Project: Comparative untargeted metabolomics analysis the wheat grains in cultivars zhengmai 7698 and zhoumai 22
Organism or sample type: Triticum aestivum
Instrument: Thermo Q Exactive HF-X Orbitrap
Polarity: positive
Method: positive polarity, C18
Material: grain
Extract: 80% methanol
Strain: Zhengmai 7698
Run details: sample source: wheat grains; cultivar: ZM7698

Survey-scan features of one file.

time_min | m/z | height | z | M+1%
10.28 | 555.2665 | 8.9e6 | 1 | 28
10.28 | 533.2850 | 8.2e6 | 1 | 31
10.28 | 647.4864 | 7.9e6 | - | -
10.28 | 294.9388 | 7.2e6 | - | -
10.28 | 615.4479 | 4.8e6 | - | -
10.28 | 770.8501 | 3.7e6 | - | -
10.28 | 165.0609 | 3.6e6 | - | -
10.29 | 467.3131 | 2.6e7 | 1 | 33
10.29 | 876.5697 | 1.4e7 | 1 | 50
10.29 | 405.2977 | 5.3e6 | - | -
10.29 | 539.3492 | 4.2e6 | - | -
10.29 | 408.3080 | 4.0e6 | - | -
10.30 | 546.3522 | 9.0e6 | 1 | 31
10.30 | 566.8881 | 7.3e6 | - | -
10.30 | 561.3754 | 5.9e6 | - | -
10.30 | 460.4513 | 4.4e6 | 1 | 42
10.30 | 431.3130 | 4.4e6 | - | -
10.30 | 250.1778 | 4.0e6 | - | -
10.32 | 631.4688 | 1.8e7 | 1 | 44
10.32 | 270.2791 | 1.3e7 | 1 | 18
10.32 | 292.2611 | 1.3e7 | 1 | 19
10.32 | 315.2295 | 3.7e6 | - | -
10.33 | 483.3679 | 6.4e6 | 1 | 25
10.33 | 316.2338 | 3.8e6 | - | -
10.34 | 610.5404 | 1.8e7 | 1 | 36
10.34 | 425.3411 | 1.2e7 | 1 | 36
10.34 | 185.1149 | 5.8e6 | - | -
10.35 | 545.3422 | 8.7e6 | - | -
10.35 | 379.3183 | 4.7e6 | - | -
10.36 | 654.4786 | 1.2e7 | - | -
10.36 | 641.1489 | 6.7e6 | - | -
10.36 | 573.1628 | 5.7e6 | - | -
10.37 | 689.4958 | 2.5e7 | 1 | 47
10.37 | 951.7251 | 1.5e7 | 1 | 58
10.37 | 685.4650 | 1.1e7 | 1 | 46
10.37 | 503.4435 | 1.1e7 | - | -
10.37 | 503.3710 | 8.9e6 | 1 | 31
10.37 | 1209.0054 | 8.5e6 | - | -
10.37 | 677.4602 | 8.2e6 | 1 | 42
10.37 | 389.3389 | 7.8e6 | - | -
10.37 | 505.1739 | 6.5e6 | - | -
10.37 | 669.4699 | 5.2e6 | 1 | 48
10.37 | 687.4783 | 4.0e6 | - | -
10.37 | 423.3232 | 3.5e6 | - | -
10.37 | 616.4515 | 3.3e6 | - | -
10.37 | 759.5726 | 2.3e7 | - | -
10.37 | 647.4208 | 2.1e7 | 1 | 39
10.37 | 683.4834 | 1.9e7 | 1 | 44
10.37 | 551.4343 | 1.6e7 | 1 | 37
10.37 | 259.2453 | 1.3e7 | 1 | 15
10.37 | 603.5337 | 6.8e6 | - | -
10.37 | 715.4074 | 6.6e6 | 1 | 43
10.37 | 1086.8041 | 6.5e6 | 1 | 69
10.37 | 363.1817 | 6.5e6 | - | -
10.37 | 789.5131 | 6.3e6 | 1 | 60
10.37 | 641.4037 | 5.3e6 | 1 | 44
10.37 | 927.7244 | 5.2e6 | - | -
10.37 | 535.3598 | 5.2e6 | 1 | 37
10.37 | 375.2191 | 5.1e6 | - | -
10.37 | 593.5156 | 4.9e6 | 1 | 52
10.37 | 267.1567 | 4.9e6 | - | -
10.37 | 361.2801 | 4.8e6 | - | -
10.37 | 951.6021 | 4.5e6 | 1 | 59
10.37 | 421.3669 | 4.2e6 | - | -
10.37 | 778.5356 | 4.2e6 | - | -
10.37 | 667.4546 | 3.8e6 | - | -
10.37 | 925.6434 | 3.8e6 | 1 | 61
10.37 | 704.6162 | 3.8e6 | - | -
10.37 | 660.4533 | 3.6e6 | - | -
10.38 | 653.4751 | 2.6e7 | - | -
10.38 | 661.4645 | 1.9e7 | 1 | 40
10.38 | 893.7180 | 1.4e7 | 1 | 51
10.38 | 345.2307 | 1.3e7 | 1 | 20
10.38 | 295.1946 | 7.2e6 | - | -
10.38 | 745.5547 | 7.2e6 | - | -
10.38 | 583.4603 | 7.1e6 | 1 | 36
10.38 | 409.3462 | 6.8e6 | - | -
10.38 | 857.6565 | 6.7e6 | 1 | 61
10.38 | 749.5074 | 6.3e6 | 1 | 41
10.38 | 343.2693 | 5.4e6 | - | -
10.38 | 403.3181 | 5.4e6 | - | -
10.38 | 717.5266 | 5.0e6 | 1 | 44
10.38 | 783.3959 | 4.5e6 | - | -
10.38 | 709.3907 | 3.5e6 | 1 | 45
10.38 | 1082.7727 | 3.4e6 | - | -
10.39 | 375.2957 | 1.6e7 | 1 | 30
10.39 | 1208.0028 | 1.2e7 | - | -
10.39 | 395.2078 | 8.9e6 | - | -
10.39 | 573.4171 | 6.7e6 | 1 | 36
10.39 | 950.7142 | 4.5e6 | - | -
10.39 | 1210.0087 | 3.9e6 | - | -
10.39 | 373.2257 | 3.6e6 | - | -
10.39 | 405.3339 | 3.3e6 | - | -
10.40 | 449.3036 | 1.5e7 | 1 | 43
10.40 | 297.2981 | 1.1e7 | - | -
10.40 | 820.5464 | 6.2e6 | 1 | 62
10.40 | 667.5266 | 4.3e6 | 1 | 44
10.40 | 517.3279 | 3.7e6 | - | -
10.41 | 539.3918 | 1.9e7 | 1 | 35
10.41 | 431.1691 | 9.0e6 | - | -
10.41 | 659.4486 | 8.7e6 | - | -
10.41 | 349.2713 | 5.9e6 | - | -
10.41 | 928.7266 | 4.5e6 | - | -
10.41 | 495.3085 | 3.6e6 | - | -
10.41 | 604.5380 | 3.4e6 | - | -
10.42 | 433.4039 | 2.4e7 | 1 | 32
10.42 | 602.5220 | 2.0e7 | - | -
10.42 | 744.5495 | 1.8e7 | - | -
10.42 | 425.3773 | 1.2e7 | 1 | 29
10.42 | 562.1641 | 1.1e7 | 1 | 22
10.42 | 499.1565 | 7.0e6 | - | -
10.42 | 615.4478 | 7.0e6 | - | -
10.42 | 949.7096 | 6.8e6 | - | -
10.42 | 407.3671 | 5.3e6 | - | -
10.42 | 433.3077 | 5.1e6 | - | -
10.42 | 780.5946 | 5.1e6 | - | -
10.42 | 365.3026 | 4.5e6 | - | -
10.42 | 483.3824 | 3.6e6 | - | -
10.43 | 507.3653 | 1.0e7 | 1 | 29
10.43 | 347.2943 | 7.6e6 | - | -
10.43 | 463.3185 | 5.4e6 | 1 | 38
10.43 | 585.4485 | 4.9e6 | 1 | 44
10.44 | 798.5634 | 8.4e6 | 1 | 57
10.44 | 335.2919 | 6.2e6 | - | -
10.44 | 481.3302 | 5.6e6 | - | -
10.44 | 377.3031 | 4.1e6 | - | -
10.45 | 1039.7930 | 1.7e7 | 1 | 70
10.45 | 467.3497 | 1.1e7 | 1 | 36
10.45 | 599.4643 | 8.4e6 | 1 | 39
10.45 | 421.3074 | 3.7e6 | - | -
10.46 | 463.2606 | 1.7e7 | 1 | 33
10.46 | 233.1174 | 1.0e7 | - | -
10.46 | 481.3655 | 9.7e6 | 1 | 39
10.46 | 721.3565 | 6.5e6 | 1 | 61
10.46 | 448.2603 | 3.9e6 | - | -
10.46 | 135.1168 | 3.3e6 | - | -
10.47 | 786.5050 | 1.5e7 | 1 | 43
10.47 | 207.1017 | 9.7e6 | - | -
10.47 | 343.2265 | 8.2e6 | - | -
10.47 | 854.4888 | 4.2e6 | - | -
10.47 | 390.7459 | 4.1e6 | - | -
10.47 | 221.1173 | 3.8e6 | - | -
10.47 | 597.4338 | 3.6e6 | - | -
10.48 | 429.2974 | 1.2e7 | 1 | 27
10.48 | 483.3449 | 3.3e6 | - | -
10.49 | 379.3182 | 2.1e7 | 1 | 19
10.49 | 455.3339 | 1.7e7 | 1 | 25
10.49 | 732.6260 | 1.5e7 | 1 | 43
10.49 | 356.2923 | 1.1e7 | - | -
10.49 | 415.2221 | 8.5e6 | - | -
10.49 | 401.3002 | 5.3e6 | - | -
10.49 | 413.3026 | 4.2e6 | - | -
10.49 | 549.3768 | 4.0e6 | - | -
10.49 | 487.3595 | 3.9e6 | - | -
10.50 | 437.2044 | 1.1e7 | - | -
10.50 | 463.2814 | 7.4e6 | - | -
10.50 | 504.4461 | 4.6e6 | - | -
10.50 | 995.5910 | 4.6e6 | 1 | 60
10.51 | 828.4728 | 5.1e6 | 1 | 42
10.51 | 416.3213 | 4.5e6 | - | -
10.51 | 776.5661 | 4.0e6 | 1 | 62
10.52 | 479.3130 | 2.6e7 | 1 | 30
10.52 | 445.2713 | 2.5e7 | 1 | 30
10.52 | 443.3517 | 2.4e7 | 1 | 38
10.52 | 664.5845 | 1.6e7 | - | -
10.52 | 443.2688 | 9.1e6 | 1 | 22
10.52 | 748.6210 | 8.8e6 | 1 | 46
10.52 | 294.9386 | 7.5e6 | - | -
10.52 | 405.2761 | 6.0e6 | - | -
10.52 | 322.2514 | 5.6e6 | - | -
10.52 | 424.8969 | 5.1e6 | - | -
10.52 | 356.9096 | 4.7e6 | - | -
10.52 | 651.5344 | 3.4e6 | - | -
10.53 | 374.2640 | 1.8e7 | 1 | 24
10.53 | 400.2737 | 1.3e7 | 1 | 24
10.53 | 436.2346 | 5.5e6 | - | -
10.54 | 702.2132 | 4.9e6 | - | -
10.55 | 306.2599 | 1.4e7 | - | -
10.55 | 284.2796 | 1.4e7 | - | -
10.55 | 665.5885 | 6.6e6 | - | -
10.55 | 703.2135 | 3.9e6 | 1 | 61
10.55 | 306.3094 | 3.9e6 | - | -
10.56 | 540.5350 | 1.4e7 | 1 | 43
10.57 | 718.6468 | 1.3e7 | 1 | 62
10.57 | 929.2253 | 4.6e6 | 1 | 86
10.57 | 696.5533 | 4.4e6 | 1 | 46
10.58 | 761.4897 | 1.3e7 | - | -
10.58 | 467.2441 | 1.2e7 | 1 | 35
10.58 | 451.3181 | 9.5e6 | 1 | 41
10.58 | 466.5343 | 5.2e6 | - | -
10.58 | 487.2790 | 3.7e6 | - | -
10.59 | 739.5076 | 2.0e7 | - | -
10.59 | 519.2608 | 1.6e7 | 1 | 34
10.59 | 391.2843 | 1.3e7 | 1 | 22
10.59 | 766.5317 | 1.2e7 | - | -
10.59 | 764.5639 | 1.2e7 | 1 | 54
10.59 | 149.0233 | 1.1e7 | - | -
10.59 | 163.0390 | 1.0e7 | - | -
10.59 | 531.1892 | 7.2e6 | - | -
10.59 | 599.1768 | 7.0e6 | 1 | 24
